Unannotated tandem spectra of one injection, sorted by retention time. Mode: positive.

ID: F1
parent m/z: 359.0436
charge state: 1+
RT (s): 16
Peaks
62.9820 <10>
96.9217 <2>
132.0030 <11>
134.0186 <4>
138.0524 <5>
146.0187 <5>
160.0340 <3>
175.0451 <2>
178.0084 <2>
189.0604 <3>
199.9903 <20>
204.0242 <14>
226.0058 <4>
243.0327 <2>
255.0323 <8>
257.0480 <8>
269.0479 <55>
270.0513 <2>
271.0638 <2>
283.0264 <2>
287.0584 <17>
301.0377 <14>
313.0393 <2>
315.0530 <5>
359.0435 <100>

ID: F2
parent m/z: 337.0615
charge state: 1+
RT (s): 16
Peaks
61.9742 <1>
62.9821 <4>
72.0809 <2>
80.9479 <4>
96.9216 <1>
132.0031 <18>
134.0183 <1>
138.0524 <7>
146.0187 <6>
160.0345 <4>
162.0499 <2>
164.0293 <3>
175.0452 <9>
178.0084 <6>
182.0421 <1>
189.0605 <2>
190.0081 <1>
203.0764 <15>
204.0242 <30>
217.0560 <7>
221.0529 <2>
221.0873 <6>
233.0508 <6>
235.0661 <1>
247.0663 <6>
261.0451 <3>
265.0629 <1>
279.0558 <18>
293.0709 <1>
337.0613 <100>

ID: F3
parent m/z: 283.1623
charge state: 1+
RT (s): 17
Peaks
140.0680 <51>
166.0837 <100>
167.0872 <3>
283.1623 <10>

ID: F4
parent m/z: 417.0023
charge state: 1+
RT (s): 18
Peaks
62.9821 <7>
80.9479 <8>
96.9219 <7>
199.9905 <29>
255.0325 <11>
269.0490 <6>
323.0199 <10>
337.0356 <8>
359.0443 <10>
381.0255 <100>
382.0284 <7>

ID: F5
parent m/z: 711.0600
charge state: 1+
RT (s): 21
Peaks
175.0452 <6>
204.0241 <14>
279.0563 <8>
337.0604 <100>
353.0354 <13>
375.0159 <8>
399.3017 <6>
412.9771 <7>
551.7994 <6>
562.5980 <8>

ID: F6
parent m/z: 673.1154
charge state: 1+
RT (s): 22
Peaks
199.9904 <7>
203.0767 <3>
204.0243 <10>
315.0793 <77>
337.0612 <100>
381.0262 <29>

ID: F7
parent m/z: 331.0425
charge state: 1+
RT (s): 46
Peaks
56.9652 <46>
72.9599 <5>
125.1070 <4>
128.0017 <4>
130.0176 <3>
142.0181 <4>
144.0333 <5>
160.0284 <5>
164.0224 <10>
172.0274 <3>
174.0435 <3>
181.0641 <4>
182.0330 <3>
199.0750 <22>
200.0229 <5>
201.0549 <10>
217.0864 <13>
225.0544 <66>
231.0650 <9>
243.0648 <65>
261.0753 <24>
269.0445 <38>
287.0213 <3>
287.0544 <100>
305.0649 <31>
331.0466 <56>

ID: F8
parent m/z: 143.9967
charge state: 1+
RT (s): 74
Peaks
84.9597 <100>
97.0075 <18>
102.0129 <4>
102.9701 <25>
120.0235 <46>
120.9806 <13>
122.0190 <52>

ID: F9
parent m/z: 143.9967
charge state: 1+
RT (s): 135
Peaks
78.9972 <4>
84.9597 <100>
97.0075 <29>
102.0128 <4>
102.9701 <24>
120.0234 <65>
120.9808 <12>
122.0191 <67>

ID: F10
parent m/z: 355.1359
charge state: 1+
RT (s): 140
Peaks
56.0180 <5>
56.9788 <5>
145.1366 <7>
176.8971 <6>
190.1224 <48>
195.0906 <7>
355.1367 <100>

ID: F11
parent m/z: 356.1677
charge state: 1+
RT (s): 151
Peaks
96.2472 <2>
222.5626 <3>
272.5155 <3>
356.1696 <100>

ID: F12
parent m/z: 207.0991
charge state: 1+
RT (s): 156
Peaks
84.9596 <100>
102.9699 <18>
120.9802 <4>
125.9859 <4>
143.9965 <36>
207.0985 <49>

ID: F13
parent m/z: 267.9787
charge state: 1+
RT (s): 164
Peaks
117.0572 <43>
143.0729 <21>
145.0525 <3>
197.9737 <4>
224.9740 <3>
225.9683 <100>
226.9720 <4>
267.9787 <32>

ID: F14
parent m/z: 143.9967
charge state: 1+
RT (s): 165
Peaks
78.9970 <5>
84.9597 <100>
97.0075 <36>
102.0127 <6>
102.9702 <26>
120.0234 <97>
120.9804 <12>
122.0191 <100>

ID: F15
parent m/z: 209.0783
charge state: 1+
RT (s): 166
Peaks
84.9596 <100>
102.9703 <20>
120.9808 <7>
125.9862 <6>
143.9967 <27>
149.0593 <10>
164.8348 <4>
209.0782 <37>

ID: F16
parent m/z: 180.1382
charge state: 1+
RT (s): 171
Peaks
56.9652 <100>
97.9911 <34>
116.0017 <36>
116.9718 <13>
134.0122 <20>
140.0679 <4>
180.1380 <59>

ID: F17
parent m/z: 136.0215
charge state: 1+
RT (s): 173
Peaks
59.0496 <3>
67.0543 <3>
76.9334 <3>
79.0544 <4>
91.0543 <4>
93.0699 <10>
107.0486 <4>
107.0852 <12>
136.0213 <100>

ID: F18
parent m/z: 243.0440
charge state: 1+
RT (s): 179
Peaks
56.9651 <4>
179.0011 <14>
197.0118 <100>
198.0162 <4>
215.0224 <43>

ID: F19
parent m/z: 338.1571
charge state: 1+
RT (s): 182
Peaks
83.0551 <2>
85.8932 <2>
92.0135 <2>
338.1573 <100>

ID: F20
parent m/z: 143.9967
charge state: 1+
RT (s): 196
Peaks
56.9652 <5>
60.9580 <7>
78.9971 <8>
79.0179 <26>
84.9596 <98>
88.0231 <19>
97.0075 <33>
102.9701 <24>
120.0234 <70>
120.9809 <9>
122.0190 <100>

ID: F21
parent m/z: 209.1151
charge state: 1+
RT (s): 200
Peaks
80.0792 <6>
84.9597 <100>
87.9088 <7>
102.9705 <21>
120.9811 <7>
143.9959 <31>
149.0600 <14>
163.1113 <8>
209.1154 <31>

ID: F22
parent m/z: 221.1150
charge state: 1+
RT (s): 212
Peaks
89.0594 <5>
90.9766 <25>
134.0123 <11>
156.9690 <12>
201.8812 <5>
221.1146 <100>

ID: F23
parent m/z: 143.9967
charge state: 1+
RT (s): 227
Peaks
60.9580 <7>
79.0179 <24>
84.9597 <88>
88.0231 <21>
97.0075 <21>
102.9700 <21>
120.0234 <60>
120.9806 <12>
121.9659 <3>
122.0191 <100>

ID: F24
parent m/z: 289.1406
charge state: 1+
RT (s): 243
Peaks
80.0466 <6>
90.9764 <57>
160.0216 <12>
213.0478 <15>
220.9329 <8>
221.1318 <8>
224.8967 <7>
242.9073 <14>
247.2374 <6>
260.9179 <8>
263.1625 <7>
289.1403 <100>

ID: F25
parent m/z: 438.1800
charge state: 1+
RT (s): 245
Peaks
59.0861 <7>
151.8619 <9>
274.2162 <57>
430.9875 <10>
438.1755 <100>

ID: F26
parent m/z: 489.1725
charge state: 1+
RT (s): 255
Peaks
172.9426 <29>
190.9535 <28>
407.1175 <13>
425.1285 <34>
443.1404 <100>

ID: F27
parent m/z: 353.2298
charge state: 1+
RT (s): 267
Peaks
60.9507 <5>
100.1093 <8>
130.9774 <7>
159.0665 <7>
230.1404 <8>
237.2197 <7>
353.2285 <100>

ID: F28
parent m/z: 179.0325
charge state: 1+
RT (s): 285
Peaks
56.9652 <100>
58.0654 <4>
72.9372 <4>
83.9296 <3>
90.9476 <3>
91.0541 <3>
97.9911 <41>
102.9479 <4>
113.9634 <12>
116.0017 <46>
119.0488 <10>
131.9742 <4>
134.0125 <23>
140.9514 <3>
152.0228 <4>
155.9745 <15>
156.9693 <11>

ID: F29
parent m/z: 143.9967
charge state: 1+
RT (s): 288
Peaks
56.9651 <7>
60.9579 <13>
62.9294 <16>
70.0127 <7>
79.0179 <52>
84.9596 <76>
88.0230 <40>
97.0077 <18>
102.9700 <18>
103.9554 <12>
120.0235 <39>
120.9647 <10>
120.9805 <10>
121.9659 <100>
122.0190 <92>

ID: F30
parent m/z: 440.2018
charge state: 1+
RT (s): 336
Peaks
58.0901 <12>
69.0338 <18>
83.0839 <12>
112.0946 <13>
185.7736 <13>
202.8644 <12>
330.3035 <14>
440.2003 <100>

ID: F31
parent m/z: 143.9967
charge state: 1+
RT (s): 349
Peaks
56.9652 <16>
60.9580 <10>
62.9294 <18>
70.0127 <13>
79.0179 <98>
84.9597 <46>
88.0231 <76>
97.0074 <4>
97.0283 <4>
102.9701 <11>
103.9554 <9>
120.0231 <14>
120.9648 <10>
120.9805 <4>
121.9660 <100>
122.0190 <34>

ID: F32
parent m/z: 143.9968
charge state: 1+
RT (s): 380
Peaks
56.9653 <14>
60.9581 <8>
62.9294 <17>
70.0130 <11>
79.0180 <100>
84.9598 <29>
88.0231 <71>
97.0282 <3>
102.9701 <6>
103.9555 <7>
120.0233 <7>
120.9647 <7>
121.9660 <86>
122.0191 <21>

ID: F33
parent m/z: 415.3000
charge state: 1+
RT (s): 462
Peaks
55.8997 <5>
55.9807 <6>
119.0854 <25>
192.8497 <7>
263.2372 <8>
346.4164 <8>
350.6933 <7>
376.3184 <100>
377.3194 <56>

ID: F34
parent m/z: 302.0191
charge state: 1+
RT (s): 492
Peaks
54.9205 <7>
70.0654 <32>
71.0821 <7>
71.9292 <8>
73.9960 <7>
112.0994 <100>
116.9505 <8>
130.9662 <10>
182.2257 <9>
255.0841 <8>
302.0201 <11>

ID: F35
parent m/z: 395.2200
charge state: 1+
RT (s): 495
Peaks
98.9616 <5>
116.9717 <34>
116.9841 <30>
131.0000 <27>
140.0002 <5>
143.0001 <9>
145.0158 <23>
155.0371 <5>
157.0157 <9>
158.9949 <32>
159.0320 <6>
167.0364 <17>
170.9953 <7>
173.0106 <58>
174.9897 <74>
177.0051 <48>
179.0385 <5>
181.0518 <17>
185.0101 <19>
187.0262 <15>
189.0053 <81>
191.0211 <22>
195.0675 <7>
199.0264 <17>
203.0209 <28>
209.0835 <10>
213.0418 <8>
312.1694 <6>
313.1675 <24>
313.2039 <5>
330.1799 <27>
331.1769 <100>
332.1798 <6>
348.1900 <10>
349.1875 <55>
367.2004 <18>

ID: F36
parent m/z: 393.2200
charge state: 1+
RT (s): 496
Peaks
81.0699 <4>
307.1349 <19>
309.1502 <21>
311.1659 <16>
327.1614 <18>
329.1769 <100>
347.1882 <44>

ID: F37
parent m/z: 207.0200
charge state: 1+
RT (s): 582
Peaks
115.9640 <100>
116.9721 <5>
133.9745 <36>
156.9906 <4>
165.9907 <6>
184.0013 <11>

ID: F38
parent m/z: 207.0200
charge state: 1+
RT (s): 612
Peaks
115.9638 <100>
116.9716 <5>
133.9745 <38>
156.9904 <4>
165.9904 <6>
184.0013 <11>

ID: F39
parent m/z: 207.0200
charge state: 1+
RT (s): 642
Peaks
115.9640 <100>
133.9743 <30>
165.9913 <6>
184.0008 <12>

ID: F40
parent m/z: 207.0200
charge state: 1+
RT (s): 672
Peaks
115.9638 <100>
133.9743 <32>
184.0013 <11>

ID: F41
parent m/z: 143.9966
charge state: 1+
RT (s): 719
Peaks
56.9652 <15>
60.9580 <8>
61.9282 <5>
62.9294 <14>
70.0128 <9>
79.0179 <100>
84.9597 <61>
88.0231 <69>
97.0074 <4>
97.0285 <4>
98.0962 <3>
102.9701 <16>
103.9555 <7>
116.9718 <3>
119.9679 <4>
120.0235 <10>
120.9648 <22>
120.9800 <6>
121.9660 <81>
122.0190 <26>

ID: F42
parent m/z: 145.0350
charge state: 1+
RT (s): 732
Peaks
62.9294 <12>
84.9596 <14>
97.0075 <10>
102.9702 <3>
103.9554 <6>
121.9659 <60>
122.0190 <100>

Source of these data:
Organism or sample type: Homo sapiens
Acquired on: Q Exactive
Study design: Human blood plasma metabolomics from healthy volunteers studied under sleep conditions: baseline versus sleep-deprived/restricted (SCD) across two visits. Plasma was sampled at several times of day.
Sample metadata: time: Visit1; extract: methanol-water (4:1); method: C18 positive mode Q Exactive; material: blood plasma; sampling clock time: 23:15; clinical group: sleep deprivation
Data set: ONR Primary - Human-Plasma
Keywords: GNPS, metabolomics, sleep, humans
MassIVE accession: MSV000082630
